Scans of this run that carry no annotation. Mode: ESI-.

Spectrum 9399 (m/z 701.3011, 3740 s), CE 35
# intense
557.3796
# moderate
599.3294, 639.4055
# faint
401.3458, 534.6253, 641.4633, 657.0223, 669.0559, 683.3414

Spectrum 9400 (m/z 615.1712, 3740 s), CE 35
# intense
469.1970, 471.1899
# moderate
235.2031, 307.3164, 425.2381, 427.3251, 451.2282, 513.1869, 553.1880, 571.3497
# faint
185.2168, 187.1362, 255.0059, 325.2241, 332.8911, 349.1064, 445.4573, 449.3431, 463.3406, 492.2371, 495.3416, 509.3231, 511.1452, 535.3972, 537.2119, 541.3772, 551.2657, 568.2114, 569.3358, 570.3705, 583.2842, 585.5342, 587.1809, 596.9383, 597.5848, 605.1747

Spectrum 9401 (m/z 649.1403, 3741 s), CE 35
# intense
605.5274, 606.4507, 632.2452
# moderate
587.5096, 617.3527, 628.2120, 631.1569
# faint
185.1483, 323.6700, 354.1118, 377.3776, 437.0914, 442.1445, 464.3215, 485.2393, 488.2181, 490.6573, 491.9413, 494.2597, 505.2076, 551.5728, 554.3987, 556.3185, 562.8470, 570.1418, 573.2840, 588.6740, 590.1768, 595.1325, 604.4959, 608.0002, 613.3627, 614.0146, 614.6951, 618.3926, 641.8093

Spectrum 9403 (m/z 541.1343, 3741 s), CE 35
# intense
497.2903
# moderate
325.2373, 495.2401
# faint
162.9898, 214.9516, 255.0412, 273.0988, 282.9713, 317.3557, 322.0714, 351.2923, 383.2526, 415.2669, 416.2458, 428.9683, 431.2424, 455.2508, 479.2584, 481.3403, 485.2478, 489.0784, 498.4962, 509.3000, 518.3373, 522.8008, 523.6909

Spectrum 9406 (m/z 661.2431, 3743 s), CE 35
# intense
629.2763
# moderate
585.2795
# faint
303.1106, 357.2204, 461.3048, 517.1441, 537.2453, 541.4193, 556.6829, 557.3898, 563.0882, 583.2285, 588.2744, 601.4127, 611.2586, 614.8087, 616.6650, 617.4579, 633.2342, 643.3043

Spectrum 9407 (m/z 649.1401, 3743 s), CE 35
# intense
605.3788, 606.3608, 628.2974
# moderate
455.3243, 491.4912, 564.0524, 617.5533, 618.5176, 631.2870, 632.2401
# faint
330.2458, 331.1855, 349.1888, 373.1747, 404.1203, 439.4709, 453.4193, 461.2562, 473.0137, 473.7393, 492.3567, 525.4459, 534.3895, 550.5361, 556.1955, 563.3206, 569.3442, 572.3362, 573.3456, 578.3008, 587.5795, 588.3358, 601.5836, 603.7128, 614.3680, 621.3497

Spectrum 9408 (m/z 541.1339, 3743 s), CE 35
# intense
497.0961
# moderate
495.2734, 523.0071, 523.6845
# faint
193.0208, 228.9771, 263.1752, 272.2689, 285.2042, 299.1793, 305.1623, 307.1100, 323.2299, 342.1623, 348.2271, 351.2940, 383.4357, 399.3779, 413.2356, 422.9523, 431.7249, 433.3379, 439.1434, 449.4219, 451.2302, 455.0433, 457.0568, 457.9301, 479.0162, 480.2111, 497.7683, 503.2570, 511.3767, 513.0521, 521.1697, 527.3519

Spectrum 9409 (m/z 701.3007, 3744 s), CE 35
# intense
557.3314, 558.4211, 599.3904, 600.3521
# faint
539.3532, 554.2834, 600.9655, 607.3216, 617.9324, 628.6190, 639.4350, 640.5001, 655.9157, 658.2951, 669.9991, 683.8572, 684.5463

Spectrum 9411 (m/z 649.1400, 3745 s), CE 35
# intense
605.3486, 606.3878, 632.2838
# moderate
572.9706, 628.2342, 631.4202
# faint
281.2836, 300.1260, 316.1135, 323.2606, 336.1495, 374.1741, 376.0438, 377.4208, 425.5173, 439.3602, 446.9717, 464.1439, 472.3387, 491.8282, 493.2919, 515.0956, 524.3984, 530.3561, 541.4662, 547.2086, 554.2981, 573.6602, 578.1435, 587.3635, 590.4724, 592.4291, 603.5117, 604.4250, 607.2853, 617.1264

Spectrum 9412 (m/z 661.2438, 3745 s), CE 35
# intense
629.3362
# moderate
537.3445, 585.3643, 611.2375
# faint
303.1511, 357.2277, 405.2760, 461.2754, 462.5047, 506.3535, 517.4673, 541.3937, 555.2308, 557.3022, 567.3151, 583.4745, 587.3804, 589.0374, 601.2683, 615.2953, 616.2425, 617.3982, 633.5204, 642.6917, 643.3023

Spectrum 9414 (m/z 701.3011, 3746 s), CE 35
# intense
557.3768, 558.3528, 600.4697
# moderate
599.3911, 640.3157
# faint
526.3384, 529.3222, 567.4492, 581.9775, 586.8052, 634.1510, 639.4933, 641.1098, 642.5606, 656.4833, 657.5239, 658.3556, 683.6459, 684.2529

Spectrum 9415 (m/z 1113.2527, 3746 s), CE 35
# intense
1025.1409
# moderate
861.3119, 1025.7495, 1069.1085
# faint
507.0527, 557.2153, 595.7672, 657.2825, 762.0286, 946.4939, 983.2128, 1009.0710, 1012.8876, 1014.7430, 1026.9901, 1069.7825, 1082.3402

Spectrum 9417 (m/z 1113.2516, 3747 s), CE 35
# intense
1025.3601, 1069.0630
# moderate
657.2283, 978.1664, 1077.4760, 1095.4113
# faint
524.6071, 639.7009, 757.5485, 781.2298, 970.7523, 1007.4410, 1040.8781, 1076.7559

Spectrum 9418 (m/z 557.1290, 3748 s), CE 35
# intense
514.1732
# faint
425.7734, 462.1536, 472.2581, 492.8886, 511.6241, 515.0490, 535.6705, 539.3574

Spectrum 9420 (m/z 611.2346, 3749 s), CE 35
# intense
417.2981
# moderate
399.2783, 593.3350
# faint
449.3069, 467.3372, 493.2068, 525.1650, 592.6526

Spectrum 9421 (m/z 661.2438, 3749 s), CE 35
# intense
629.3792
# moderate
303.2431, 585.4152, 617.2761, 643.3316
# faint
222.2610, 259.3203, 357.2104, 403.3619, 418.9874, 432.1270, 494.1740, 506.0823, 515.2999, 537.3686, 538.2015, 541.3521, 557.2953, 563.3016, 567.4083, 577.2017, 583.9097, 589.2365, 598.8880, 600.9510, 611.2441, 614.6945, 615.3806, 618.0375, 628.2812, 631.3051, 633.3917, 639.2497, 642.4262

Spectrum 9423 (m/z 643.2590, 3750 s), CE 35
# intense
599.3533
# moderate
611.2629
# faint
210.1636, 313.0249, 335.1329, 464.2117, 489.4028, 529.0897, 539.4160, 567.3952, 597.2440, 606.6466, 622.9839, 625.3139

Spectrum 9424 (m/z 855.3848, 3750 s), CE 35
# intense
545.0743, 563.2686, 769.4149, 811.4821, 813.5245, 837.6378
# moderate
342.7412, 457.3748, 539.4615, 556.8574, 560.5444, 561.5580, 573.0741, 612.1887, 707.2952, 714.4376, 757.6954, 758.3879, 767.7623, 777.2275, 785.6058, 791.2252, 809.4598, 824.7584, 827.3395, 838.3030, 839.2022
# faint
269.3270, 465.2032, 649.1375, 808.4066, 835.6710

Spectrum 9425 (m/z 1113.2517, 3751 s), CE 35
# intense
1025.2402, 1069.1128
# faint
351.4022, 545.3790, 639.1173, 783.3384, 789.6398, 814.2891, 861.2258, 926.5444, 950.8407, 983.1416, 1007.2872, 1010.8430, 1026.4766, 1027.2208, 1037.1339, 1051.0886, 1051.9062, 1095.3759, 1104.2849

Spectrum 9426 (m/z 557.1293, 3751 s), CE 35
# intense
514.1550
# faint
462.3720, 471.0133, 472.2238, 512.1187, 513.1564, 515.1403, 522.2715, 535.7756, 539.0615, 540.3333

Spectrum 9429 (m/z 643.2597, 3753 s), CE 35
# intense
599.3215
# faint
405.2412, 545.3575, 581.3258, 596.7857, 599.9565, 601.4979, 607.3213, 611.4516, 624.6197, 625.3958

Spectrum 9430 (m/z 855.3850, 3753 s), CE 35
# intense
563.3148, 587.5809, 811.4620
# moderate
269.1568, 309.3345, 389.2601, 541.5640, 545.4596, 546.2598, 551.3214, 575.0596, 582.3466, 721.1201, 721.7230, 737.0936, 751.1287, 758.7476, 770.9545, 785.6110, 789.4380, 793.4748, 795.6005, 805.5186, 809.0090, 813.7556, 819.2483, 823.2247, 832.2092, 834.3173, 837.1147, 837.7988
# faint
523.1897, 529.0588, 671.6284, 766.9758, 791.4126

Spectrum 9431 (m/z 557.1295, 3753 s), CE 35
# intense
514.1804
# moderate
513.4077
# faint
349.3356, 470.3350, 472.1812, 511.7214, 512.6110, 526.8765, 535.9753, 540.3859

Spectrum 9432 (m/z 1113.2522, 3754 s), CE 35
# intense
1025.3593, 1026.1541
# moderate
657.4220, 1007.1031, 1027.6211, 1068.6719, 1069.6190, 1070.4049, 1095.8541
# faint
640.4351, 658.4262, 796.3511, 862.2512, 923.3997, 983.5818, 984.3195, 994.5884, 1042.2930, 1052.4763, 1081.6272, 1086.3243

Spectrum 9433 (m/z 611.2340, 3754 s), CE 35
# intense
417.1972
# moderate
593.2271
# faint
399.2611, 403.4351, 467.1236, 525.1491, 567.0828

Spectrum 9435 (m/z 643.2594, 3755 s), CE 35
# intense
599.4186
# faint
335.1961, 545.2837, 546.6620, 597.1481, 598.7921, 611.4367, 625.4170

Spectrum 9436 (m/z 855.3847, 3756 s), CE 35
# intense
563.4205, 679.3649, 809.4957, 811.4555, 832.6489, 837.4023
# moderate
425.1567, 523.7640, 524.3967, 541.5073, 635.4718, 651.4146, 673.3252, 693.7520, 702.8940, 715.5174, 721.4304, 734.1761, 771.7991, 775.9276, 779.3873, 790.3818, 793.6270, 808.5209, 813.5879, 833.6231, 836.1868, 838.2729
# faint
379.4149, 546.3074, 649.3886, 699.3548, 707.5344, 819.6578, 823.2472

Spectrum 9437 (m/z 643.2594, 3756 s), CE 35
# intense
600.3934
# moderate
568.3653, 612.3224
# faint
264.2973, 419.3196, 423.0249, 463.8132, 516.2106, 557.8239, 565.2352, 583.2943, 584.3398, 598.2682, 611.5303, 626.4941

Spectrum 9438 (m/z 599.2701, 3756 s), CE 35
# intense
555.3361, 563.2958, 581.4411
# moderate
273.0553, 436.1495, 481.3033, 495.3265, 513.3954, 537.4426, 539.4684, 557.4097
# faint
175.1333, 191.0802, 193.0439, 271.0498, 283.2783, 309.2007, 333.1505, 361.3098, 373.0677, 399.1519, 425.3404, 450.6574, 457.4060, 476.5255, 477.4853, 483.1983, 489.5703, 496.9500, 511.3847, 514.9291, 519.2288, 529.3630, 547.5344, 552.2192, 580.2794

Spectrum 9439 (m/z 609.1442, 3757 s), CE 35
# intense
562.5703, 565.4944, 566.6380
# moderate
178.9299, 241.1224, 242.7367, 262.8524, 271.2010, 272.1108, 293.0790, 300.1057, 327.1735, 359.2371, 373.3357, 410.2710, 443.2069, 499.1078, 503.4665, 519.1477, 521.2066, 528.1793, 531.0490, 531.8094, 536.4559, 548.5168, 551.3388, 555.3748, 563.3091, 564.6707, 577.2563, 579.3272, 583.5028, 588.2933, 590.5925, 591.3980, 594.0142

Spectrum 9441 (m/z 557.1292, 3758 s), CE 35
# intense
513.2165
# faint
349.1596, 469.4052, 471.1990, 539.3538

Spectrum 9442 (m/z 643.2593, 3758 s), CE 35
# intense
600.3504
# moderate
568.1407, 612.3198
# faint
264.2050, 312.1815, 336.1328, 394.2576, 417.4421, 444.3325, 490.3031, 546.2695, 556.1233, 570.4946, 584.4462, 598.5798, 599.6001, 613.5716, 622.2057, 625.0757, 625.8013, 626.5705, 627.3382

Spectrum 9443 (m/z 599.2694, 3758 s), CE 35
# intense
555.1646
# moderate
481.2413, 495.2736, 518.5949, 562.8292, 563.4645, 581.3520, 590.6484
# faint
175.1847, 251.1214, 255.1089, 278.0984, 285.0748, 338.1701, 375.3716, 428.9875, 444.3066, 457.4178, 463.1984, 467.1554, 509.6728, 528.0715, 531.5037, 535.1541, 537.3070, 539.2354, 541.2133, 545.6169, 557.6169, 565.3912, 567.3913, 571.2814, 579.5295, 582.7113, 583.5045, 591.5028

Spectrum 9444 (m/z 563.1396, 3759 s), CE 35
# intense
269.0530
# moderate
431.3185
# faint
311.2101, 413.2498, 443.2404, 467.1120, 516.3670, 519.2057, 545.2681

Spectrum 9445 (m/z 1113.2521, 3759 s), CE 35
# intense
1026.2369, 1070.1810
# moderate
492.8500, 657.4529, 1105.9637
# faint
564.1527, 682.0320, 689.4662, 803.2917, 866.8099, 906.3796, 966.2092, 1022.0320, 1026.8435, 1043.0176, 1052.7767, 1081.9260, 1096.3275

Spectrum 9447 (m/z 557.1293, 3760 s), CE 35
# intense
513.1656
# faint
349.1658, 471.2233

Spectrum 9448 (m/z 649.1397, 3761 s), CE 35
# intense
605.3760
# moderate
604.7158, 616.3771, 631.2045
# faint
267.2455, 275.2636, 315.1595, 325.1682, 335.1912, 343.4032, 361.3821, 371.2728, 405.3472, 407.2279, 416.4480, 457.3159, 458.3966, 463.2540, 485.5156, 515.3120, 524.7563, 556.6165, 563.0718, 568.9005, 572.4835, 573.2894, 575.5923, 587.3653, 602.6671, 603.3041, 606.1696, 607.2974, 612.9874, 617.3605, 621.0069, 629.6404

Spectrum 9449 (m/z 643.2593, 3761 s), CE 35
# intense
600.3908
# faint
335.3004, 360.4255, 417.2676, 458.3024, 500.3593, 510.1387, 556.4859, 568.2679, 601.4637, 606.4313, 611.8402, 612.4757, 618.6520, 626.4942

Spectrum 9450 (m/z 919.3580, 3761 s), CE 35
# intense
859.6683, 865.4083, 875.4120
# moderate
401.3902, 563.2848, 593.5033, 631.4587, 639.3126, 719.3480, 731.2316, 743.8799, 786.6201, 829.5504, 837.3304, 874.5062, 901.6248, 905.8975
# faint
287.2945, 525.5090, 571.6096, 575.3880, 601.0523, 607.4891, 647.7545, 706.3361, 742.9252, 840.5222, 841.4570, 872.7892, 876.6683, 881.3880, 896.9070

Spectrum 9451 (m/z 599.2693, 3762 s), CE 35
# intense
555.2323
# moderate
495.5486, 553.3684, 563.2714, 581.5441
# faint
235.0424, 273.1012, 283.3365, 287.2547, 303.2104, 306.7693, 338.3127, 339.1401, 419.6735, 473.1814, 477.3373, 481.5084, 483.9559, 497.3849, 509.3178, 510.9312, 513.1590, 514.5042, 519.1099, 525.5222, 535.4374, 537.2507, 539.4568, 543.3304, 552.4752, 557.4244, 564.9977, 578.4083, 579.4790, 580.4601, 590.8906

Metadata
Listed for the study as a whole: Petroselinum crispum, blank sample
Acquired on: LTQ-FT (Thermo Fisher Scientific)
Sample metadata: treatment: cultivation shelf grown, 15N labeled; cultivar: Paramount; tissue: shoot; organism: Petroselinum crispum
Data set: LC-MS analysis of parsley
